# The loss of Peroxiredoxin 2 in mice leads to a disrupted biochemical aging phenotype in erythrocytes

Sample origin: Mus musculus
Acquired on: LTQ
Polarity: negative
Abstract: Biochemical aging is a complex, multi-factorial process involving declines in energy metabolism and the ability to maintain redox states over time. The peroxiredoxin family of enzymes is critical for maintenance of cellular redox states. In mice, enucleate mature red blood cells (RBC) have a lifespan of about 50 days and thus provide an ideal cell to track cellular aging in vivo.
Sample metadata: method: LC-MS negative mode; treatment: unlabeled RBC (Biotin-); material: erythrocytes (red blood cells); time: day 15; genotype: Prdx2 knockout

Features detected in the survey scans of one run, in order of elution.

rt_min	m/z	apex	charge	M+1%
6.38	547.0	1.9e3	-	-
6.38	523.0	1.8e3	-	-
6.38	405.7	1.7e3	-	-
6.38	497.5	1.5e3	-	-
6.39	401.8	2.8e3	-	-
6.39	373.7	2.5e3	-	-
6.39	416.5	2.4e3	-	-
6.39	457.7	2.4e3	-	-
6.39	428.3	2.1e3	-	-
6.39	478.9	1.8e3	-	-
6.39	391.9	1.6e3	-	-
6.39	630.3	1.5e3	-	-
6.39	543.5	1.3e3	-	-
6.39	130.2	5.4e3	-	-
6.39	258.3	3.7e3	-	-
6.39	326.4	3.2e3	-	-
6.39	415.6	2.7e3	-	-
6.39	426.8	2.6e3	-	-
6.39	444.6	2.4e3	-	-
6.39	655.5	1.7e3	-	-
6.39	550.2	1.7e3	-	-
6.39	324.4	1.6e3	-	-
6.39	361.6	1.5e3	-	-
6.39	451.9	1.5e3	-	-
6.39	347.7	1.4e3	-	-
6.40	286.5	6.3e3	-	-
6.40	329.1	6.3e3	-	-
6.40	456.4	2.5e3	-	-
6.40	422.7	2.4e3	-	-
6.40	564.5	2.2e3	-	-
6.40	337.4	2.1e3	-	-
6.40	585.5	1.9e3	-	-
6.40	465.0	1.8e3	-	-
6.40	613.0	1.8e3	-	-
6.40	352.3	1.6e3	-	-
6.40	622.4	1.5e3	-	-
6.40	791.2	1.4e3	-	-
6.40	532.5	1.4e3	-	-
6.40	290.2	1.4e3	-	-
6.40	383.3	1.3e3	-	-
6.41	447.7	2.9e3	-	-
6.41	506.8	2.5e3	-	-
6.41	240.2	2.5e3	-	-
6.41	430.4	2.1e3	-	-
6.41	494.5	1.9e3	-	-
6.41	562.5	1.7e3	-	-
6.41	567.7	1.4e3	-	-
6.41	423.8	1.3e3	-	-
6.42	344.9	2.9e3	-	-
6.42	431.8	2.9e3	-	-
6.42	442.7	2.6e3	-	-
6.42	414.4	2.6e3	-	-
6.42	477.6	2.2e3	-	-
6.42	436.6	2.2e3	-	-
6.42	396.8	2.0e3	-	-
6.42	432.6	1.8e3	-	-
6.42	397.4	1.7e3	-	-
6.42	467.2	1.6e3	-	-
6.42	642.5	1.4e3	-	-
6.42	351.5	2.0e3	-	-
6.42	470.1	1.6e3	-	-
6.43	818.5	1.9e3	-	-
6.43	554.1	1.8e3	-	-
6.43	483.8	1.7e3	-	-
6.44	453.4	2.5e3	-	-
6.44	377.6	2.4e3	-	-
6.44	352.7	1.8e3	-	-
6.44	385.9	1.6e3	-	-
6.44	388.8	1.6e3	-	-
6.44	581.6	1.5e3	-	-
6.44	529.0	1.5e3	-	-
6.44	370.4	2.6e3	-	-
6.44	489.5	2.3e3	-	-
6.44	618.8	1.6e3	-	-
6.44	389.4	1.6e3	-	-
6.44	345.4	1.5e3	-	-
6.45	390.4	2.4e3	-	-
6.45	362.4	2.3e3	-	-
6.45	378.3	2.2e3	-	-
6.45	455.9	1.5e3	-	-
6.45	702.5	1.3e3	-	-
6.46	100.2	6.8e3	-	-
6.46	400.1	2.4e3	-	-
6.46	423.9	2.4e3	-	-
6.46	433.3	2.3e3	-	-
6.46	372.0	2.2e3	-	-
6.46	464.0	2.0e3	-	-
6.46	413.4	2.0e3	-	-
6.46	456.7	2.0e3	-	-
6.46	325.3	2.0e3	-	-
6.46	450.9	1.9e3	-	-
6.46	341.5	1.9e3	-	-
6.46	375.3	1.5e3	-	-
6.46	803.7	1.5e3	-	-
6.46	369.4	1.5e3	-	-
6.46	544.5	1.4e3	-	-
6.47	120.2	1.5e4	-	-
6.47	217.1	4.2e3	-	-
6.47	142.1	4.1e3	-	-
6.47	329.7	3.7e3	-	-
